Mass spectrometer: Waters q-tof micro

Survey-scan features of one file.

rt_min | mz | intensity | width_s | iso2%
4.62 | 907.611 | 7.6e3 | 2 | -
4.62 | 801.611 | 2.6e3 | 6 | -
4.62 | 690.516 | 2.0e3 | 3 | -
4.62 | 738.543 | 1.8e3 | 3 | -
4.62 | 717.525 | 4.5e3 | 1 | -
4.62 | 819.601 | 3.8e3 | 1 | -
4.62 | 388.296 | 1.8e3 | 3 | -
4.62 | 788.611 | 1.8e3 | 3 | -
4.63 | 845.602 | 1.8e3 | 4 | -
4.63 | 635.538 | 1.7e3 | 2 | -
4.63 | 636.546 | 1.4e3 | 2 | -
4.63 | 510.299 | 8.3e3 | 3 | -
4.63 | 874.626 | 1.8e3 | 4 | -
4.63 | 391.283 | 1.5e3 | 3 | -
4.63 | 387.291 | 5.1e3 | 3 | -
4.63 | 788.498 | 3.2e3 | 2 | -
4.64 | 361.275 | 1.1e4 | 3 | 5
4.64 | 912.648 | 2.3e3 | 3 | -
4.64 | 772.517 | 1.0e4 | 4 | -
4.64 | 365.264 | 5.0e3 | 3 | -
4.64 | 390.279 | 4.5e3 | 5 | -
4.64 | 819.582 | 3.9e3 | 1 | -
4.64 | 797.615 | 2.0e3 | 3 | -
4.64 | 511.300 | 2.0e3 | 3 | -
4.64 | 788.483 | 1.7e3 | 3 | -
4.64 | 694.567 | 1.4e3 | 3 | -
4.64 | 748.515 | 3.7e3 | 3 | -
4.64 | 611.530 | 1.7e3 | 3 | -
4.65 | 716.525 | 6.2e3 | 3 | -
4.65 | 704.566 | 4.6e3 | 1 | -
4.65 | 762.479 | 2.6e3 | 3 | -
4.65 | 809.593 | 2.0e3 | 2 | -
4.65 | 678.509 | 2.6e3 | 3 | -
4.65 | 628.539 | 2.5e3 | 5 | -
4.66 | 818.585 | 8.8e3 | 2 | -
4.66 | 747.508 | 7.5e3 | 4 | -
4.66 | 703.578 | 2.0e3 | 2 | -
4.66 | 858.599 | 9.1e3 | 6 | -
4.66 | 613.520 | 2.8e3 | 3 | -
4.67 | 808.590 | 6.2e3 | 3 | -
4.67 | 819.605 | 4.7e3 | 3 | -
4.67 | 789.551 | 3.1e3 | 5 | -
4.67 | 874.571 | 2.4e3 | 3 | -
4.67 | 311.259 | 2.2e3 | 4 | -
4.67 | 788.596 | 2.2e3 | 6 | -
4.67 | 764.508 | 1.4e3 | 3 | -
4.68 | 822.544 | 2.3e3 | 3 | 68
4.68 | 533.492 | 2.0e3 | 3 | -
4.68 | 764.616 | 4.2e3 | 3 | -
4.68 | 696.493 | 3.4e3 | 2 | -
4.68 | 563.504 | 3.3e3 | 3 | -
4.68 | 875.578 | 1.6e3 | 1 | -
4.69 | 886.634 | 4.3e3 | 5 | -
4.69 | 889.566 | 1.9e3 | 3 | -
4.69 | 782.605 | 8.7e3 | 3 | -
4.69 | 821.581 | 2.0e3 | 2 | -
4.69 | 102.128 | 1.4e3 | 6 | -
4.69 | 589.520 | 3.0e3 | 4 | -
4.69 | 900.581 | 1.4e3 | 2 | -
4.70 | 791.563 | 2.0e3 | 3 | -
4.70 | 808.611 | 5.1e3 | 1 | -
4.70 | 338.344 | 1.4e3 | 3 | -
4.71 | 743.534 | 4.4e3 | 1 | -
4.71 | 665.461 | 3.0e3 | 6 | -
4.71 | 887.629 | 2.4e3 | 2 | -
4.71 | 522.524 | 1.9e3 | 2 | -
4.71 | 802.566 | 2.2e3 | 3 | -
4.71 | 149.024 | 2.1e3 | 6 | -
4.71 | 804.579 | 1.4e3 | 4 | -
4.71 | 848.617 | 3.2e3 | 2 | -
4.71 | 721.503 | 2.0e3 | 3 | -
4.71 | 891.590 | 1.9e3 | 4 | -
4.71 | 885.616 | 1.6e3 | 5 | -
4.72 | 790.568 | 5.3e3 | 2 | -
4.72 | 823.599 | 2.6e3 | 3 | -
4.72 | 817.583 | 1.6e3 | 2 | -
4.72 | 815.565 | 6.1e3 | 4 | -
4.72 | 708.511 | 3.1e3 | 2 | -
4.72 | 722.511 | 2.2e3 | 5 | -
4.72 | 579.535 | 2.1e3 | 3 | -
4.72 | 803.569 | 1.5e3 | 2 | -
4.72 | 656.573 | 1.4e3 | 3 | -
4.72 | 756.592 | 1.0e4 | 2 | -
4.72 | 846.635 | 8.6e3 | 3 | 21
4.72 | 716.553 | 7.5e3 | 4 | -
4.72 | 790.553 | 5.9e3 | 6 | -
4.72 | 839.564 | 3.7e3 | 5 | -
4.72 | 842.597 | 3.6e3 | 2 | 36
4.72 | 867.583 | 2.3e3 | 3 | -
4.73 | 763.541 | 9.4e3 | 2 | -
4.73 | 774.535 | 5.3e3 | 2 | -
4.73 | 779.577 | 5.0e3 | 3 | -
4.73 | 841.577 | 4.1e3 | 4 | -
4.73 | 611.538 | 3.7e3 | 2 | -
4.73 | 797.609 | 2.8e3 | 3 | -
4.73 | 837.541 | 1.8e3 | 2 | -
4.73 | 849.618 | 1.7e3 | 2 | -
4.73 | 884.606 | 1.7e3 | 3 | -
4.73 | 643.567 | 6.2e3 | 2 | 16
4.73 | 748.527 | 4.9e3 | 2 | -
4.73 | 903.595 | 3.3e3 | 2 | -
4.73 | 850.557 | 2.4e3 | 4 | -
4.73 | 732.585 | 6.1e3 | 3 | -
4.73 | 887.563 | 4.3e3 | 3 | -
4.73 | 807.602 | 3.3e3 | 3 | -
4.73 | 585.523 | 3.0e3 | 2 | -
4.73 | 655.568 | 2.7e3 | 3 | -
4.73 | 520.510 | 2.5e3 | 2 | -
4.73 | 920.620 | 2.0e3 | 2 | -
4.74 | 840.574 | 8.1e3 | 4 | -
4.74 | 882.608 | 7.6e3 | 3 | 32
4.74 | 702.538 | 2.8e3 | 7 | -
4.74 | 721.581 | 2.7e3 | 1 | -
4.74 | 809.640 | 2.3e3 | 2 | -
4.74 | 765.554 | 2.1e3 | 3 | -
4.74 | 884.636 | 1.6e3 | 5 | -
4.74 | 830.512 | 3.2e3 | 3 | 18
4.74 | 904.603 | 1.4e3 | 3 | -
4.74 | 780.585 | 8.8e3 | 2 | -
4.74 | 790.609 | 3.0e3 | 2 | -
4.74 | 807.614 | 2.7e3 | 2 | -
4.74 | 842.584 | 1.6e3 | 2 | -
4.74 | 888.646 | 1.4e3 | 3 | -
4.75 | 704.552 | 1.1e4 | 3 | -
4.75 | 738.550 | 7.4e3 | 1 | -
4.75 | 839.628 | 5.1e3 | 4 | -
4.75 | 791.543 | 1.4e3 | 2 | -
4.75 | 732.591 | 4.9e3 | 2 | -
4.76 | 762.513 | 3.1e3 | 2 | -
4.76 | 627.535 | 2.2e3 | 4 | -
4.76 | 790.531 | 1.9e3 | 2 | -
4.76 | 801.616 | 1.7e3 | 2 | -
4.76 | 759.559 | 2.1e3 | 2 | -
4.77 | 797.585 | 2.2e3 | 1 | -
4.77 | 760.385 | 2.1e3 | 3 | -
4.77 | 818.637 | 1.3e3 | 1 | -
4.77 | 720.573 | 1.6e3 | 1 | -
4.78 | 772.526 | 1.7e3 | 3 | -
4.78 | 761.652 | 4.6e3 | 5 | -
4.78 | 766.554 | 2.6e3 | 4 | -
4.78 | 760.423 | 2.3e3 | 2 | -
4.78 | 761.480 | 1.7e3 | 2 | -
4.78 | 735.860 | 1.5e3 | 2 | -
4.78 | 731.539 | 1.4e3 | 1 | -
4.79 | 735.076 | 6.3e3 | 1 | -
4.79 | 735.221 | 4.6e3 | 1 | -
4.79 | 891.603 | 2.0e3 | 1 | -
4.79 | 735.498 | 1.8e3 | 3 | -
4.79 | 1163.362 | 1.4e3 | 2 | -
4.79 | 759.584 | 2.0e3 | 2 | -
4.79 | 802.592 | 1.5e3 | 1 | -
4.79 | 735.375 | 1.5e3 | 1 | -
4.79 | 716.520 | 1.6e3 | 3 | -
4.80 | 762.749 | 2.9e3 | 4 | -
4.80 | 761.490 | 2.4e3 | 4 | -
4.80 | 832.587 | 2.3e3 | 1 | -
4.80 | 632.572 | 2.0e3 | 4 | -
4.81 | 779.562 | 2.5e3 | 6 | -
4.81 | 760.249 | 2.2e3 | 4 | -
4.81 | 109.964 | 1.8e3 | 2 | -
4.81 | 746.592 | 1.5e3 | 1 | -
4.81 | 761.841 | 4.9e3 | 5 | -
4.81 | 761.330 | 2.8e3 | 5 | -
4.81 | 762.851 | 2.2e3 | 2 | -
4.81 | 826.624 | 1.7e3 | 5 | -
4.82 | 681.488 | 2.1e3 | 3 | -
4.82 | 780.061 | 1.9e3 | 6 | -
4.82 | 742.541 | 8.2e3 | 3 | -
4.82 | 760.190 | 2.3e3 | 3 | -
4.82 | 841.588 | 2.1e3 | 2 | -
4.82 | 1162.859 | 1.8e3 | 8 | -
4.83 | 680.481 | 4.7e3 | 3 | -
4.83 | 606.555 | 4.6e3 | 5 | -
4.83 | 760.317 | 2.1e3 | 2 | -
4.83 | 1176.386 | 2.1e3 | 4 | -
4.83 | 738.548 | 7.7e3 | 3 | -
4.83 | 819.603 | 3.3e3 | 4 | -
4.83 | 759.618 | 2.8e3 | 1 | -
4.83 | 760.256 | 1.8e3 | 2 | -
4.83 | 791.616 | 1.5e3 | 7 | -
4.83 | 844.583 | 1.3e3 | 2 | -
4.84 | 502.497 | 2.3e3 | 3 | -
4.85 | 818.611 | 1.0e4 | 3 | -
4.85 | 787.124 | 5.2e3 | 2 | -
4.85 | 787.273 | 4.1e3 | 2 | -
4.85 | 785.580 | 3.4e3 | 3 | -
4.85 | 787.431 | 1.7e3 | 2 | -
4.85 | 787.866 | 1.5e3 | 4 | -
4.86 | 631.566 | 4.7e3 | 8 | -
4.86 | 757.624 | 4.1e3 | 3 | -
4.86 | 560.504 | 2.7e3 | 2 | -
4.86 | 1189.379 | 2.4e3 | 3 | -
4.86 | 708.510 | 1.7e3 | 5 | -
4.86 | 800.543 | 1.4e3 | 4 | -
4.86 | 772.522 | 2.4e3 | 3 | -
4.86 | 738.568 | 2.3e3 | 1 | -
4.86 | 1175.360 | 2.0e3 | 4 | -
4.86 | 892.595 | 1.3e3 | 1 | -
4.86 | 760.648 | 4.8e3 | 4 | -
4.86 | 814.543 | 1.7e3 | 4 | -
